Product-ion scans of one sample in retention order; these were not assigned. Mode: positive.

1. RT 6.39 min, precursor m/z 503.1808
85.027 21
127.047 11
137.060 100
163.072 18
175.077 51
199.074 16
279.097 21
291.102 30
311.128 33
323.132 24

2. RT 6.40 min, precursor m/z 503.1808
85.027 27
137.061 100
138.063 13
161.060 21
175.075 68
251.112 14
279.101 18
291.100 27
311.126 48
323.127 31

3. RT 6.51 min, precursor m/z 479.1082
69.033 2
85.029 16
91.038 2
97.029 5
99.042 2
127.039 6
145.052 6
317.066 100
318.070 20
319.073 6

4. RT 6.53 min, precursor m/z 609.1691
71.049 7
129.050 9
147.043 7
163.038 9
301.070 100
302.070 27
309.097 9
325.078 6
463.120 45
464.130 24

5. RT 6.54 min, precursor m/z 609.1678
71.050 7
129.057 8
147.043 13
163.053 8
301.071 100
302.072 12
463.120 63
464.127 20
465.134 5

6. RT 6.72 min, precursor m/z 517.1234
100.908 4
143.104 5
163.040 100
164.042 15
177.061 13
208.064 5
233.166 4
319.073 4
337.145 3

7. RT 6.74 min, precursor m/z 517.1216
135.044 6
163.039 100
164.042 12
177.054 10
217.142 3
258.027 3
319.081 4

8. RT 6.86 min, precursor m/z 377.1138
79.055 2
81.085 2
117.032 4
145.028 22
146.032 3
149.060 2
177.055 100
178.057 11

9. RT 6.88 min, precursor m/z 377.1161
117.037 3
137.058 2
145.028 20
146.028 2
177.055 100
178.059 12

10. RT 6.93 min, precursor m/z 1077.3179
165.055 5
177.054 100
178.060 8
183.064 16
341.102 5
359.115 9
360.110 4
377.123 28
378.121 6
539.189 7

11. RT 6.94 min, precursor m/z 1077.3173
165.055 5
177.055 100
178.058 14
183.068 21
339.104 6
341.106 6
359.115 9
377.124 29
378.126 9
539.181 4

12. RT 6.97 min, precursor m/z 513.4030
147.119 13
163.038 3
177.051 3
203.178 100
204.187 16
210.130 3
221.191 65
222.193 14
223.190 4
239.200 6

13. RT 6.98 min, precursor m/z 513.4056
133.100 2
147.113 12
175.147 3
177.054 4
203.179 100
204.181 15
221.189 78
222.194 16
239.200 4
311.154 2

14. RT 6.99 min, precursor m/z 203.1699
79.054 17
91.056 21
93.071 19
95.085 23
105.070 79
107.085 18
119.087 51
131.085 21
133.103 33
147.116 100

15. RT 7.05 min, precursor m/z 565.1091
85.029 7
97.037 7
105.018 6
121.106 6
127.038 21
145.059 8
163.035 7
317.068 100
318.067 11
318.120 6

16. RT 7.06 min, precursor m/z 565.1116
85.029 11
105.022 5
109.027 8
127.037 17
145.050 9
159.030 13
177.060 6
317.066 100
318.068 17
319.071 6

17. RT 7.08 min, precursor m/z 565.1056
85.029 7
109.026 6
127.041 13
145.054 5
159.031 6
177.054 4
231.046 4
317.065 100
318.067 14
319.071 3

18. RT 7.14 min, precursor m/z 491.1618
85.028 3
121.065 7
121.101 4
149.059 31
167.071 22
168.070 4
177.054 4
221.191 3
331.080 100
332.085 9

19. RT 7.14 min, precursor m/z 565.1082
81.034 3
85.028 13
105.020 5
109.027 8
127.039 16
145.047 6
159.027 9
177.050 5
317.066 100
318.066 16

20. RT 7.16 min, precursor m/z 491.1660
93.070 4
121.067 3
127.059 3
149.059 34
150.063 3
167.069 14
168.070 3
177.053 4
331.081 100
332.078 9

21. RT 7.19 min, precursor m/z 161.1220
67.055 18
77.039 21
79.053 30
81.071 28
91.054 74
93.069 23
105.070 100
117.071 31
119.086 61
131.086 20

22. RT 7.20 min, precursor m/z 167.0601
67.053 7
77.038 100
78.045 8
79.052 12
81.031 11
91.054 83
93.071 45
95.052 11
105.044 16
121.066 7

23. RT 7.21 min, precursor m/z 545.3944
161.131 100
162.135 19
177.052 5
201.163 24
202.168 5
219.173 24
220.178 4
237.188 17
255.195 4
273.199 3

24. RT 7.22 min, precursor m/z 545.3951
161.133 100
162.136 12
191.187 3
201.162 22
202.165 6
219.175 18
220.178 3
237.185 12
255.196 3
273.197 3

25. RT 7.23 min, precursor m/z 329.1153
69.032 14
77.038 5
85.027 19
91.055 7
93.071 52
95.085 7
121.065 79
149.058 65
167.069 100
168.072 16

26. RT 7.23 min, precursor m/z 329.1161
81.032 9
85.031 12
91.054 12
93.070 42
121.064 79
122.069 10
127.035 9
149.060 58
167.071 100
168.071 10

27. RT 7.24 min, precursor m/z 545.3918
121.099 2
161.133 100
162.136 10
201.165 20
202.169 6
219.175 19
220.179 5
237.185 14
238.185 4
255.189 5

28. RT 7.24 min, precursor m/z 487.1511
123.045 11
137.060 18
149.061 25
149.096 8
167.072 53
177.054 100
178.058 13
297.112 26
321.099 9
325.104 21

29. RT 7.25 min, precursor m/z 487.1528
123.042 7
137.060 15
149.059 18
167.071 60
168.077 8
177.054 100
178.061 8
297.112 33
325.108 24
326.110 7

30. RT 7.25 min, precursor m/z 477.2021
81.069 33
109.025 11
121.105 12
131.051 17
149.061 55
149.095 100
150.098 15
167.109 26
293.138 25
311.150 10

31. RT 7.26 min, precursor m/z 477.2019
81.070 36
121.102 8
131.048 14
149.060 54
149.095 100
150.099 10
167.108 18
293.141 16
294.142 7
311.157 8

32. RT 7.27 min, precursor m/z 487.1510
123.046 9
137.062 20
145.026 10
149.057 25
167.071 48
177.055 100
178.058 9
297.117 24
307.102 8
325.113 20

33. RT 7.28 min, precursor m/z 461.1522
73.024 14
85.026 9
93.068 16
97.028 9
121.066 20
127.041 11
149.061 66
150.065 8
167.070 100
168.076 14

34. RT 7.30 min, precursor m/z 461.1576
91.053 5
93.068 11
97.033 7
121.065 19
145.052 7
149.061 65
149.112 8
150.066 7
167.069 100
168.074 16

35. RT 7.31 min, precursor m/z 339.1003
81.031 6
121.064 6
145.028 29
177.055 100
178.056 11
179.071 5

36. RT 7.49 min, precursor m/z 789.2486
85.028 8
129.054 6
147.063 6
177.054 100
178.056 10
251.094 5
287.090 9
323.113 6
339.103 19
340.119 6

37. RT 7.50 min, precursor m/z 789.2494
105.033 7
106.039 7
177.055 100
178.053 11
179.080 10
287.093 13
305.092 7
323.112 10
339.112 19
789.248 10

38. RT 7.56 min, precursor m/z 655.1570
143.097 5
177.053 33
178.048 5
233.072 5
317.064 100
318.067 20
339.117 5

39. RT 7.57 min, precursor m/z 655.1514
177.055 19
178.057 5
195.076 3
317.064 100
317.184 5
318.065 15
319.071 5
339.124 4
340.112 4
446.935 4

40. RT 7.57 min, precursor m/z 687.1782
131.043 6
137.056 5
149.094 5
163.038 100
164.039 18
177.054 6
181.053 6
325.094 19
326.100 5
329.152 5

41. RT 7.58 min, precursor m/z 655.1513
163.037 3
177.055 25
178.106 3
233.148 3
317.067 100
318.069 20
321.148 2
339.107 5
340.154 2

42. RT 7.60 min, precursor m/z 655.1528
177.054 23
178.059 3
317.066 100
318.065 21
319.075 3
321.100 2
331.088 3
339.110 3
655.157 3

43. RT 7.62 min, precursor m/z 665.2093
137.058 32
161.060 5
163.039 100
164.042 9
175.077 9
307.075 8
311.128 13
312.129 5
323.123 12
325.093 6

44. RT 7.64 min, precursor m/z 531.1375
137.140 3
145.029 10
163.039 10
164.044 3
175.072 3
176.917 2
177.056 100
178.059 17

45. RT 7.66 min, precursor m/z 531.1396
117.033 3
145.028 9
163.040 10
177.054 100
178.059 12

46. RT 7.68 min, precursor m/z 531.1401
145.028 6
163.037 11
177.055 100
178.057 10

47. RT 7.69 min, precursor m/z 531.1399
145.029 5
163.039 14
177.055 100
178.057 13

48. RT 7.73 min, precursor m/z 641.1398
145.025 6
177.056 100
178.059 11
179.066 2
303.045 18
304.051 7
321.105 5
339.107 11
339.231 3
340.106 3

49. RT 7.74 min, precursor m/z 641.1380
145.027 4
177.055 100
178.056 15
195.056 4
303.049 15
304.052 5
321.096 6
339.106 15
340.110 4

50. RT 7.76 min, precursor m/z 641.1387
145.030 4
177.055 100
178.058 11
303.050 15
304.050 2
321.101 8
339.107 9

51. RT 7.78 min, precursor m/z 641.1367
177.055 100
178.057 10
303.049 17
321.096 8
339.106 13
340.116 2

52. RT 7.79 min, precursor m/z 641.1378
145.028 3
163.038 3
177.054 100
178.058 10
303.049 11
304.049 3
321.092 7
339.107 12
340.113 3

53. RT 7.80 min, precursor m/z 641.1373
145.030 5
163.040 2
177.055 100
178.057 12
303.050 10
304.059 3
321.097 9
339.106 9
340.110 3

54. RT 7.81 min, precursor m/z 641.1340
145.027 3
163.039 5
177.055 100
178.059 10
195.067 4
303.050 13
304.053 4
321.093 7
339.105 10
340.119 3

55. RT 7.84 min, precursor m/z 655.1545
163.040 10
177.054 5
178.055 4
298.281 5
317.067 26
318.045 4
331.080 100
332.080 28

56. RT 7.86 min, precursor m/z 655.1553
139.080 6
151.042 6
163.041 27
175.036 6
177.053 18
288.063 5
317.067 36
318.057 8
331.080 100
332.089 20

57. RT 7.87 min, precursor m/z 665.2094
137.060 29
163.039 100
164.045 11
175.075 32
177.052 10
291.101 6
311.139 5
323.129 20
324.134 7
325.089 10

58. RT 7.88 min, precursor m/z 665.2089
137.059 27
161.061 5
163.040 100
164.044 8
175.076 32
176.083 5
177.054 8
291.099 6
311.127 5
323.127 16

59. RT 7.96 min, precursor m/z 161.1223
77.039 21
79.053 41
81.072 18
89.036 11
91.053 65
103.053 17
105.069 100
117.069 30
119.084 48
131.083 16

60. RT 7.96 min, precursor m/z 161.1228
67.052 19
79.055 21
81.069 28
91.055 64
93.068 16
103.052 23
105.069 100
107.085 13
117.070 13
119.085 37

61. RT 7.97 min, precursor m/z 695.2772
97.029 32
167.035 99
168.037 12
177.053 93
178.057 12
207.137 32
245.078 13
291.089 100
292.096 17
309.096 41

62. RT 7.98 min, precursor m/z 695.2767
97.030 20
167.034 85
177.056 71
178.058 10
207.138 25
245.085 11
291.087 100
292.092 14
309.097 31
310.103 11

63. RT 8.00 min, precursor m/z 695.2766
97.028 29
167.034 90
168.050 11
177.055 100
178.061 10
207.141 31
273.071 9
291.087 94
292.091 24
309.096 30

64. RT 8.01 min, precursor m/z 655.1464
163.040 33
177.052 11
307.096 5
325.095 5
331.081 100
332.086 26
333.081 9

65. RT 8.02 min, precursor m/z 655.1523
163.040 17
177.056 5
178.069 3
307.086 4
326.353 3
330.748 3
331.080 100
332.084 30
333.090 4
655.153 4

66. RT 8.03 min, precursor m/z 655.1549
163.040 30
164.039 4
177.051 4
181.041 4
325.089 5
331.081 100
332.080 30
332.122 10
333.086 4
655.152 4

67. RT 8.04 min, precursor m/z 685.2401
151.161 6
163.040 100
164.041 6
182.055 6
219.101 19
222.850 6
325.090 33
325.145 8
381.127 10
436.172 6

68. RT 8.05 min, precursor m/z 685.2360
163.040 100
164.048 6
177.055 6
219.101 35
220.095 5
325.092 17
326.141 7
332.090 5
341.128 6
404.849 5

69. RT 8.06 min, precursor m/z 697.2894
97.027 29
167.033 99
177.052 100
178.055 12
207.070 31
209.153 30
291.085 98
292.088 11
309.100 32
331.084 55

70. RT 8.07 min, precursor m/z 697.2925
97.029 22
167.032 91
177.053 98
207.067 12
209.151 47
227.165 21
291.084 100
292.090 19
309.096 33
331.081 68

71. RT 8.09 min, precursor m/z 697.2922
97.027 29
167.034 80
168.040 13
177.055 94
207.064 14
209.157 38
291.088 100
292.088 24
309.099 38
331.078 33

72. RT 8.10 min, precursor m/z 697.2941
97.029 27
167.035 98
177.057 100
209.153 42
227.164 26
245.085 14
291.087 76
292.092 15
309.097 69
331.080 19

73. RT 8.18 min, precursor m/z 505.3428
99.081 10
119.088 16
133.101 21
137.097 19
159.117 100
160.119 12
177.128 51
189.166 21
217.161 48
235.171 36

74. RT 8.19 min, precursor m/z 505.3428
119.085 16
137.096 16
149.131 17
159.118 100
177.128 54
189.166 29
199.153 14
217.158 76
218.165 16
235.169 52

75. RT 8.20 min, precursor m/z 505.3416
107.086 21
119.084 22
133.104 28
159.117 100
177.128 69
178.125 16
189.163 34
199.150 35
217.158 69
235.168 59

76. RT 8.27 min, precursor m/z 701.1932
145.025 4
163.041 8
177.055 100
178.059 13
207.065 6
321.101 5
331.081 15
332.082 3
339.103 20
369.110 4

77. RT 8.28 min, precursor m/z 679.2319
137.060 25
145.027 9
175.075 13
177.054 100
178.059 13
311.124 20
312.134 7
323.134 10
339.100 9
341.137 6

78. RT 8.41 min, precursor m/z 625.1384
127.061 3
145.026 8
163.040 3
177.054 100
178.057 12
287.062 9
321.101 10
322.127 3
322.169 4
339.107 11

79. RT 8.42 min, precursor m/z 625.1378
145.026 5
145.061 5
163.040 5
177.055 100
178.058 8
287.054 19
288.053 6
321.111 9
339.110 11
340.116 5

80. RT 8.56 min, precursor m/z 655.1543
145.030 4
177.055 100
178.058 12
309.101 4
314.782 5
317.070 11
318.069 5
321.103 5
339.109 10
340.111 4

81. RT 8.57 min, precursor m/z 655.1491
145.025 5
177.056 100
178.056 15
317.062 12
318.086 4
321.116 8
331.080 5
339.106 14

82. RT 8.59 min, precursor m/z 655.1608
177.056 100
178.060 11
307.145 5
317.068 18
339.112 9

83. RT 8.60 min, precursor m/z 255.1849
81.068 24
85.066 47
93.071 21
95.086 24
105.071 26
119.085 37
135.117 30
159.117 100
161.131 46
201.166 27

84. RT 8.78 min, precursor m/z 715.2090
163.034 4
177.055 100
178.064 6
179.069 14
195.061 4
339.110 18
339.170 5

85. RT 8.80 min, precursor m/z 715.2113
85.032 5
163.035 7
163.097 4
177.054 100
178.055 11
179.081 10
195.069 4
339.108 19
340.112 5
419.098 4

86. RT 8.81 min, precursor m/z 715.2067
146.033 3
163.040 4
177.054 100
178.058 14
179.070 10
291.105 3
321.123 4
339.105 18

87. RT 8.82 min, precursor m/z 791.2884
149.096 14
163.038 100
164.046 13
167.106 24
168.108 10
293.135 20
311.147 12
473.186 17
491.194 31
491.262 10

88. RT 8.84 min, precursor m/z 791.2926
149.094 37
163.039 100
164.043 13
167.106 32
293.140 18
311.141 15
313.158 10
473.182 15
491.188 28
492.186 10

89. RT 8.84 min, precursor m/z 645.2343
81.070 9
149.097 13
163.039 100
167.107 23
317.057 11
318.074 5
329.154 6
473.186 5
491.186 17
491.257 6

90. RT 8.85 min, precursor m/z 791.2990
149.098 20
163.038 100
164.042 9
167.107 30
293.138 14
309.102 8
473.184 19
474.193 7
491.188 36
492.184 7

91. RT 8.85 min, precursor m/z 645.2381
81.069 6
149.098 19
163.039 100
164.044 11
165.064 5
167.107 19
311.152 9
317.067 9
473.180 5
491.194 10

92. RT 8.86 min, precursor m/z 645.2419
81.069 10
149.098 17
163.038 100
164.044 7
167.105 25
317.060 10
318.075 4
473.176 6
491.184 10
493.193 4

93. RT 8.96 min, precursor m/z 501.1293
117.035 4
137.065 4
145.032 7
163.038 27
177.053 100
178.061 11
313.174 4

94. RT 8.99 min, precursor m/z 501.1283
145.031 7
163.039 23
164.045 5
177.054 100
178.059 12
245.151 4

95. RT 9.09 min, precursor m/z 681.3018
97.027 28
167.035 100
168.037 9
177.055 99
178.055 21
211.174 55
212.172 11
291.087 98
292.095 18
309.093 31

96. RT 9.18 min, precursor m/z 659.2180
149.091 11
177.057 4
311.142 7
331.079 100
332.079 14
641.221 18
642.218 8
643.355 4

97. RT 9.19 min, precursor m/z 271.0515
105.068 74
107.088 61
111.070 56
119.094 49
121.099 100
133.098 76
153.026 79
159.118 75
161.133 69

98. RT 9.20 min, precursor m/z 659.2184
149.096 9
149.161 5
150.095 5
167.111 5
311.148 4
331.084 100
332.083 20
641.223 28
642.218 12
642.363 4

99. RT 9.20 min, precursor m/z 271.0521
81.074 45
107.087 62
109.103 58
119.087 44
121.101 45
133.100 57
153.021 91
161.126 100
163.033 48
197.083 49

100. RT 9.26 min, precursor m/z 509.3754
81.070 37
109.102 7
161.133 21
163.114 11
191.180 15
201.163 82
202.167 15
219.175 100
220.178 18
237.186 9

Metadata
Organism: Eremophila praecox
MS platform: micrOTOF-Q II
Sample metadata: material: leaf extract; phylogenetic clade: h3; setting: eremean
Project: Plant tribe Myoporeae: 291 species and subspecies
